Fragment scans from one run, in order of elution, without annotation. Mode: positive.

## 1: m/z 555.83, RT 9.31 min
81.15  9; 95.18  8; 109.21  7; 126.15  85; 173.55  16; 259.50  8; 277.53  19; 278.42  11; 278.53  6; 290.43  12; 320.51  12; 384.64  8; 402.67  100; 403.67  33; 411.55  6; 412.66  8; 429.58  8; 429.62  8; 430.69  18; 431.69  7; 461.64  13; 461.67  10; 471.63  7; 479.67  7; 489.66  13; 489.70  12; 493.70  7; 503.73  10; 507.69  17; 507.73  13; 520.74  6; 521.72  18; 521.76  14; 539.75  12; 539.79  9; 555.83  28

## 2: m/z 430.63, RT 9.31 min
275.40  32; 289.39  31; 293.43  30; 303.42  50; 321.45  65; 335.48  60; 339.48  30; 349.47  50; 353.51  49; 363.50  61; 363.54  38; 381.53  100; 381.57  29; 395.56  69; 395.60  40; 413.59  53; 430.72  50

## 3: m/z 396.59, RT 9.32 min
95.18  37; 145.24  29; 157.26  20; 185.28  22; 201.29  25; 217.34  27; 245.36  27; 262.40  46; 276.43  64; 294.46  36; 301.44  20; 319.47  24; 336.51  100; 347.49  28; 361.52  25; 379.55  35; 396.68  11

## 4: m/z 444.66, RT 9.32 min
234.34  100; 303.42  28; 317.45  53; 335.44  27; 335.48  39; 345.48  29; 349.51  51; 359.51  27; 363.50  37; 367.54  41; 377.53  72; 381.57  30; 395.53  52; 395.56  96; 409.59  73; 427.61  62

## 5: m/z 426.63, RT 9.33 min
101.16  100; 234.34  25; 271.40  25; 299.42  36; 317.45  35; 331.48  56; 345.48  27; 349.51  44; 359.51  56; 363.54  29; 377.53  91; 391.56  73; 391.60  26; 395.56  26; 409.59  85; 426.64  27; 426.72  24

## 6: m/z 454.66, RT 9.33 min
327.45  31; 341.51  32; 345.48  33; 359.51  41; 359.54  47; 363.50  29; 377.53  43; 387.53  46; 387.56  57; 391.56  31; 405.56  73; 405.59  57; 419.59  53; 419.62  100; 423.58  28; 437.61  83; 437.65  62; 454.66  22; 454.70  16; 454.80  14

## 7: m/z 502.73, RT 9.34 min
123.20  45; 287.41  44; 343.49  45; 347.49  40; 375.52  41; 375.55  43; 403.54  41; 403.57  40; 407.57  53; 417.60  42; 421.57  62; 421.60  48; 435.60  100; 435.63  72; 436.60  48; 449.66  38; 453.63  81; 453.66  61; 467.66  49; 467.69  76; 468.70  32; 485.70  60; 502.71  46; 502.74  40; 502.82  45

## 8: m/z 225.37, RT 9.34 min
55.07  4; 67.12  9; 71.12  9; 81.15  16; 93.16  9; 95.18  26; 105.17  11; 109.21  11; 118.10  4; 123.20  9; 125.18  9; 141.14  2; 147.26  18; 149.24  17; 162.13  2; 165.29  22; 183.32  15; 193.31  15; 197.35  15; 225.37  100

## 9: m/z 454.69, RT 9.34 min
341.51  35; 345.47  36; 345.51  32; 359.50  41; 359.54  51; 373.50  28; 377.53  43; 377.57  29; 387.53  37; 387.56  62; 391.56  30; 405.56  74; 405.59  68; 419.59  46; 419.62  100; 419.66  15; 437.61  66; 437.65  67; 438.66  17; 454.66  21; 454.70  28; 454.80  30

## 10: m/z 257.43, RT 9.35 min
81.15  10; 93.16  8; 95.18  16; 97.16  6; 107.19  6; 109.21  9; 119.20  8; 133.23  6; 147.26  11; 165.29  11; 175.32  6; 183.32  9; 197.35  10; 207.34  6; 221.37  16; 225.37  100

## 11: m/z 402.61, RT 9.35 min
113.17  45; 173.54  47; 215.32  34; 219.32  34; 233.35  44; 247.38  40; 275.40  54; 293.43  54; 303.42  36; 307.46  74; 317.49  34; 321.45  35; 335.48  84; 353.47  52; 353.51  100; 367.54  56

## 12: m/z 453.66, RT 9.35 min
341.51  39; 343.49  40; 359.50  60; 359.54  60; 377.53  56; 387.53  55; 387.56  66; 391.56  41; 401.59  45; 405.56  100; 405.59  77; 418.61  41; 419.59  87; 419.62  87; 436.64  49; 437.61  99; 437.65  80; 453.66  34

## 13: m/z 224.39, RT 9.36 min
79.13  4; 91.14  3; 93.16  12; 95.18  3; 98.07  2; 114.08  14; 121.18  5; 132.11  2; 136.21  6; 142.10  7; 148.22  5; 150.24  6; 152.26  6; 160.13  3; 163.26  7; 164.27  36; 165.22  7; 178.30  7; 206.36  66; 224.35  16; 224.39  100

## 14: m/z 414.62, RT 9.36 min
245.36  17; 259.39  24; 273.38  15; 287.41  32; 301.44  21; 305.44  22; 319.47  32; 333.46  22; 337.50  21; 347.49  36; 351.53  19; 365.48  18; 365.52  56; 379.55  45; 397.54  14; 397.58  39; 414.69  100

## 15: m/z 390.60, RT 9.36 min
149.17  100; 161.26  29; 173.54  34; 191.26  31; 271.40  31; 285.43  41; 299.42  36; 313.45  39; 327.48  61; 331.48  34; 359.51  40; 359.54  39; 373.53  65; 373.57  42; 390.55  33; 390.58  55; 390.61  39

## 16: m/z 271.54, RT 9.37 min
57.13  5; 72.15  4; 81.15  6; 95.18  9; 109.21  4; 115.15  8; 119.20  4; 133.23  5; 179.28  4; 193.31  5; 221.34  5; 240.30  4; 240.47  100; 241.47  4; 253.43  11; 254.50  14; 271.40  4; 271.54  34

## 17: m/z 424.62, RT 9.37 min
173.54  33; 287.41  31; 315.44  39; 329.46  47; 347.49  55; 357.49  37; 357.52  38; 361.52  35; 375.52  87; 375.55  49; 389.55  63; 389.58  63; 393.54  34; 407.57  100; 407.61  68; 424.62  37; 424.65  26; 424.71  17

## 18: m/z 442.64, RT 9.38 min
289.43  34; 299.42  33; 303.42  28; 317.45  46; 331.48  34; 335.48  49; 349.51  63; 363.50  46; 367.50  29; 367.54  41; 377.53  83; 395.53  71; 395.56  100; 409.59  73; 427.58  33; 427.62  41

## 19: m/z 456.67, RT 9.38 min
301.44  30; 329.46  45; 347.49  47; 361.52  50; 365.52  36; 375.52  36; 379.55  43; 389.55  62; 389.58  32; 393.58  36; 407.54  36; 407.57  100; 421.60  72; 421.64  43; 439.60  27; 439.63  68; 439.67  18; 456.68  25

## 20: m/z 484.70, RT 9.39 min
81.15  42; 95.18  56; 279.51  59; 357.49  48; 375.52  47; 385.55  41; 389.54  59; 389.58  55; 403.54  44; 407.57  45; 417.57  65; 417.60  80; 431.63  47; 435.60  92; 435.63  68; 449.63  84; 449.66  100; 467.65  58; 467.69  63; 468.66  25; 484.70  23; 484.73  24

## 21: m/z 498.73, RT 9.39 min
311.44  36; 343.49  40; 371.52  52; 385.55  35; 389.55  50; 399.54  35; 403.58  61; 417.57  45; 417.60  39; 421.60  37; 431.60  79; 431.63  45; 435.63  36; 445.66  37; 449.59  41; 449.63  100; 449.66  49; 450.63  46; 463.66  98; 463.69  70; 464.66  44; 464.70  21; 481.68  80; 481.72  35; 482.69  36; 498.73  24; 498.82  45

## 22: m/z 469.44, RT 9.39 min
168.17  1; 169.18  8; 173.55  1; 174.24  18; 175.25  5; 186.20  2; 208.24  1; 209.25  1; 209.32  1; 211.38  2; 219.36  1; 241.35  1; 301.27  1; 324.38  1; 327.28  1; 327.37  1; 341.40  1; 391.56  1; 402.56  1; 419.59  1; 420.59  2; 434.62  1; 434.66  1; 452.65  2; 452.68  1; 469.44  100; 469.65  1; 469.69  1; 469.73  1

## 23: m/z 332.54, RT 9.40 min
125.18  5; 149.21  19; 169.27  7; 187.30  8; 205.33  37; 215.32  8; 233.35  71; 234.35  8; 251.38  16; 265.41  100; 266.41  12; 273.42  5; 283.43  5; 297.46  8; 315.47  5; 332.65  5

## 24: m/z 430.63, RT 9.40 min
261.37  32; 275.40  34; 303.42  41; 321.45  48; 335.48  49; 339.48  33; 349.47  48; 353.51  46; 363.50  52; 363.54  45; 367.54  33; 381.53  100; 381.57  31; 395.56  65; 395.60  40; 413.59  36; 430.65  21

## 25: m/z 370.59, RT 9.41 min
109.17  29; 121.22  27; 169.25  71; 181.30  100; 233.35  33; 257.41  33; 261.37  44; 275.40  33; 279.40  40; 293.43  43; 321.45  50; 321.49  29; 335.48  28; 335.52  63; 353.51  33; 353.55  71

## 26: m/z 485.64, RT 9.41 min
81.15  22; 95.18  23; 359.50  27; 377.53  32; 387.53  22; 391.56  33; 401.56  22; 405.56  28; 409.59  22; 419.59  53; 436.60  25; 437.58  37; 437.61  78; 451.64  45; 451.68  20; 468.66  20; 469.64  21; 469.67  48; 485.64  100; 485.70  29; 485.74  14

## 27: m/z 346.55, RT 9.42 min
61.07  11; 110.17  25; 117.15  3; 128.20  20; 158.22  27; 159.21  6; 176.25  100; 194.28  73; 219.36  9; 237.38  9; 251.41  23; 261.41  56; 262.41  6; 279.44  19; 293.47  36; 298.50  37; 299.50  7; 328.52  20; 346.55  62

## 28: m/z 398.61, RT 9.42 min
261.37  44; 289.39  58; 289.43  49; 303.42  58; 303.46  71; 321.45  72; 321.49  66; 331.48  74; 335.48  45; 335.52  54; 349.47  98; 349.51  85; 363.50  48; 363.54  98; 381.53  77; 381.57  100

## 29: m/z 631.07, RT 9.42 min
85.11  1; 95.14  1; 95.18  1; 98.19  2; 109.17  1; 109.21  2; 113.17  1; 114.03  1; 123.20  1; 124.23  3; 132.95  1; 133.23  1; 137.23  1; 168.30  3; 173.54  4; 237.35  1; 273.38  1; 276.47  2; 291.53  1; 346.97  1; 475.08  1; 497.83  1; 515.86  1; 576.99  1; 595.02  10; 596.02  5; 613.05  22; 614.05  10; 630.95  3; 631.02  1; 631.07  100; 631.14  1

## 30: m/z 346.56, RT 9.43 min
61.07  12; 110.17  25; 117.15  3; 128.20  19; 135.25  7; 158.22  27; 159.20  8; 176.25  100; 194.28  78; 219.35  11; 237.38  10; 251.41  26; 261.41  54; 279.44  20; 293.47  40; 298.50  38; 311.49  7; 328.52  19; 346.55  61

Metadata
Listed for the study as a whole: Synechococcus, environmental samples
Instrument: Orbitrap ID-X
Method: Orbitrap ID-X, positive mode, MS2
Extract: PPL solid-phase extraction
Data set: DOM Interlab-LCMS 2021 - lab13
